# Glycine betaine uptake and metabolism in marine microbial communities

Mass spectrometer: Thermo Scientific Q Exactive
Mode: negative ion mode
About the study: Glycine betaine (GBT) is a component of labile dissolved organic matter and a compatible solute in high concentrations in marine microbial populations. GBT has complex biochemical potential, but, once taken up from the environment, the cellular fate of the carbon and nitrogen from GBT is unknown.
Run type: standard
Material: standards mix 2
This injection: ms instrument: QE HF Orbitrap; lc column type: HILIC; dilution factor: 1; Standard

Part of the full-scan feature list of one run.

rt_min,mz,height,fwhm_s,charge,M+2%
14.33,88.003,2.1e5,29,-,-
14.34,61.010,2.1e5,23,-,-
14.34,100.039,1.5e5,13,-,-
14.34,168.969,1.2e5,7,-,-
14.36,84.008,2.2e5,63,-,-
14.36,210.059,1.7e5,27,-,-
14.36,527.959,1.5e5,10,-,-
14.37,82.040,6.1e5,7,-,-
14.37,99.019,2.3e5,13,-,-
14.39,81.045,7.1e5,8,-,-
14.39,66.009,7.1e5,6,-,-
14.39,138.066,5.2e5,6,-,-
14.39,175.062,5.0e5,11,-,-
14.39,65.997,4.2e5,9,-,-
14.39,86.024,4.2e5,11,-,-
14.39,108.019,4.1e5,14,-,-
14.39,111.055,3.8e5,8,-,-
14.39,125.035,3.5e5,12,-,-
14.39,97.040,3.5e5,10,-,-
14.39,93.972,3.5e5,10,-,-
14.39,173.083,3.0e5,10,-,-
14.39,113.035,2.5e5,8,-,-
14.39,161.046,2.2e5,11,-,-
14.39,152.046,1.8e5,10,-,-
14.39,115.003,1.6e5,6,-,-
14.40,72.008,1.4e5,23,-,-
14.42,133.051,5.0e5,9,-,-
14.42,116.024,2.6e5,6,-,-
14.42,160.051,2.1e5,17,-,-
14.42,111.019,1.8e5,22,-,-
14.42,99.008,1.6e5,19,-,-
14.44,96.008,2.1e5,26,-,-
14.44,238.879,1.9e5,5,-,-
14.44,107.037,1.5e5,10,-,-
14.44,210.908,1.4e5,6,-,-
14.47,60.763,1.2e5,6,-,-
14.48,146.035,2.3e5,23,-,-
14.48,114.019,2.0e5,19,-,-
14.48,128.967,1.3e5,17,-,-
14.48,199.170,1.1e5,19,-,-
14.48,138.030,9.4e4,9,-,-
14.50,194.930,2.0e5,9,-,-
14.50,176.932,1.6e5,11,-,-
14.50,98.966,1.6e5,13,-,-
14.52,60.973,1.7e5,28,-,-
14.52,252.921,1.3e5,5,-,-
14.55,80.916,9.2e4,8,-,-
14.56,216.089,2.3e5,10,-,-
14.56,172.062,2.1e5,8,-,-
14.56,223.998,1.5e5,10,-,-
14.56,214.080,1.4e5,42,-,-
14.56,156.942,1.3e5,9,-,-
14.58,130.040,7.9e5,9,-,-
14.58,120.056,7.9e5,17,-,-
14.58,157.051,7.5e5,7,-,-
14.58,186.078,4.9e5,8,-,-
14.58,93.008,3.5e5,6,-,-
14.58,187.062,3.0e5,10,-,-
14.58,133.040,2.5e5,7,-,-
14.58,89.013,2.2e5,7,-,-
14.58,119.024,2.2e5,14,-,-
14.58,228.089,1.9e5,10,-,-
14.58,183.067,1.7e5,7,-,-
14.58,174.067,1.6e5,16,-,-
14.58,119.060,1.6e5,5,-,-
14.58,156.056,1.5e5,6,-,-
14.58,196.062,1.5e5,10,-,-
14.58,164.082,1.1e5,7,-,-
14.58,152.983,1.0e5,8,-,-
14.59,198.078,2.6e5,25,-,-
14.59,173.046,2.3e5,8,-,-
14.59,165.077,1.7e5,23,-,-
14.59,85.028,1.7e5,43,-,-
14.59,133.059,1.7e5,9,-,-
14.59,191.057,1.5e5,6,-,-
14.59,150.030,1.2e5,5,-,-
14.62,105.045,7.8e5,27,-,-
14.62,60.870,7.7e5,9,-,-
14.62,171.067,7.2e5,7,-,-
14.62,150.066,6.9e5,9,-,-
14.62,107.024,6.8e5,7,-,-
14.62,122.035,6.8e5,10,-,-
14.62,134.035,6.7e5,10,-,-
14.62,159.067,5.9e5,9,-,-
14.62,189.078,4.8e5,7,-,-
14.62,124.051,4.7e5,6,-,-
14.62,110.035,4.6e5,8,-,-
14.62,147.067,4.4e5,8,-,-
14.62,95.024,4.1e5,7,-,-
14.62,162.066,4.0e5,12,-,-
14.62,108.019,3.8e5,6,-,-
14.62,121.040,3.8e5,6,-,-
14.62,202.073,3.3e5,7,-,-
14.62,177.078,3.3e5,8,-,-
14.62,144.056,3.1e5,21,-,-
14.62,149.046,3.1e5,6,-,-
14.62,137.035,2.7e5,10,-,-
14.62,114.019,2.6e5,5,-,-
14.62,74.024,2.6e5,21,-,-
14.62,190.073,2.6e5,16,-,-
14.62,210.078,2.4e5,6,-,-
14.62,225.089,2.3e5,5,-,-
14.62,213.089,2.3e5,7,-,-
14.62,139.050,2.0e5,8,-,-
14.62,110.043,1.8e5,6,-,-
14.62,104.024,1.7e5,6,-,-
14.62,200.094,1.5e5,7,-,-
14.62,134.071,1.4e5,10,-,-
14.62,108.056,1.4e5,16,-,-
14.62,135.067,1.4e5,6,-,-
14.62,162.078,9.9e4,5,-,-
14.62,127.050,9.7e4,4,-,-
14.64,123.055,5.2e5,8,-,-
14.64,60.967,3.8e5,14,-,-
14.64,212.989,2.3e5,16,-,-
14.66,611.145,6.9e5,12,1,-
14.67,80.011,1.0e5,5,-,-
14.69,191.019,6.0e5,18,-,-
14.69,231.000,1.1e5,7,-,-
14.72,60.870,6.9e5,10,-,-
14.72,305.069,4.1e5,13,-,-
14.72,138.019,1.1e5,9,-,-
14.72,115.003,1.0e5,14,-,-
14.73,121.040,1.2e5,10,-,-
14.76,125.899,1.2e5,21,-,-
14.78,249.970,1.0e5,6,-,-
14.79,61.004,2.7e5,22,-,-
14.81,61.998,2.1e5,22,-,-
14.81,90.009,1.9e5,5,-,-
14.81,80.011,1.5e5,59,-,-
14.84,148.961,4.7e5,266,-,-
14.86,147.067,1.4e5,8,-,-
14.86,198.078,1.1e5,5,-,-
14.87,156.000,9.9e4,11,-,-
14.90,272.925,1.4e5,16,-,-
14.92,256.236,2.2e5,55,-,-
14.93,129.091,1.5e5,37,-,-
14.93,63.999,1.4e5,5,-,-
14.93,98.966,1.4e5,22,-,-
14.93,199.170,1.1e5,6,-,-
14.95,61.027,3.1e5,4,-,-
14.95,111.055,1.8e5,12,-,-
14.95,162.893,1.8e5,22,-,-
14.95,60.763,1.5e5,12,-,-
14.95,116.933,1.5e5,53,-,-
14.96,60.967,5.6e5,10,-,-
14.96,163.062,5.4e5,6,-,-
14.96,122.035,4.4e5,5,-,-
14.96,175.062,3.2e5,6,-,-
14.96,237.871,1.6e5,17,-,-
14.96,238.870,1.5e5,30,-,-
14.98,215.074,1.5e5,22,-,-
14.98,234.872,1.3e5,13,-,-
14.99,121.040,2.3e5,26,-,-
14.99,133.040,1.4e5,5,-,-
14.99,135.055,1.1e5,8,-,-
15.01,146.071,1.6e5,14,-,-
15.03,61.008,2.2e5,19,-,-
15.04,61.017,6.7e5,4,-,-
15.04,105.045,3.8e5,13,-,-
15.04,177.077,2.5e5,9,-,-
15.04,149.046,2.1e5,17,-,-
15.04,152.046,1.1e5,8,-,-
15.06,91.029,7.4e5,13,-,-
15.06,148.051,5.8e5,11,-,-
15.06,131.035,5.5e5,11,-,-
15.06,157.051,5.2e5,17,-,-
15.06,186.078,4.8e5,11,-,-
15.06,123.055,4.7e5,4,-,-
15.06,92.024,4.6e5,7,-,-
15.06,120.056,4.6e5,11,-,-
15.06,171.067,4.5e5,8,-,-
15.06,134.035,4.2e5,11,-,-
15.06,130.040,4.0e5,15,-,-
15.06,107.024,3.6e5,13,-,-
15.06,189.078,3.2e5,12,-,-
15.06,162.066,3.0e5,13,-,-
15.06,198.078,2.8e5,14,-,-
15.06,124.051,2.8e5,12,-,-
15.06,147.067,2.7e5,9,-,-
15.06,138.066,2.7e5,11,-,-
15.06,190.073,2.2e5,9,-,-
15.06,172.062,2.2e5,9,-,-
15.06,173.046,1.9e5,12,-,-
15.06,216.089,1.9e5,9,-,-
15.06,97.040,1.8e5,7,-,-
15.06,210.059,1.6e5,31,-,-
15.06,138.019,1.6e5,8,-,-
15.06,202.073,1.5e5,14,-,-
15.06,96.008,1.3e5,10,-,-
15.06,140.046,1.3e5,9,-,-
15.06,161.046,1.2e5,15,-,-
15.06,159.893,1.2e5,17,-,-
15.07,180.958,1.8e5,8,-,-
15.07,240.871,1.8e5,33,-,-
15.07,99.008,1.1e5,8,-,-
15.09,60.870,7.4e5,6,-,-
15.10,114.935,2.8e5,28,-,-
15.10,183.067,1.1e5,9,-,-
15.12,80.916,1.3e5,7,-,-
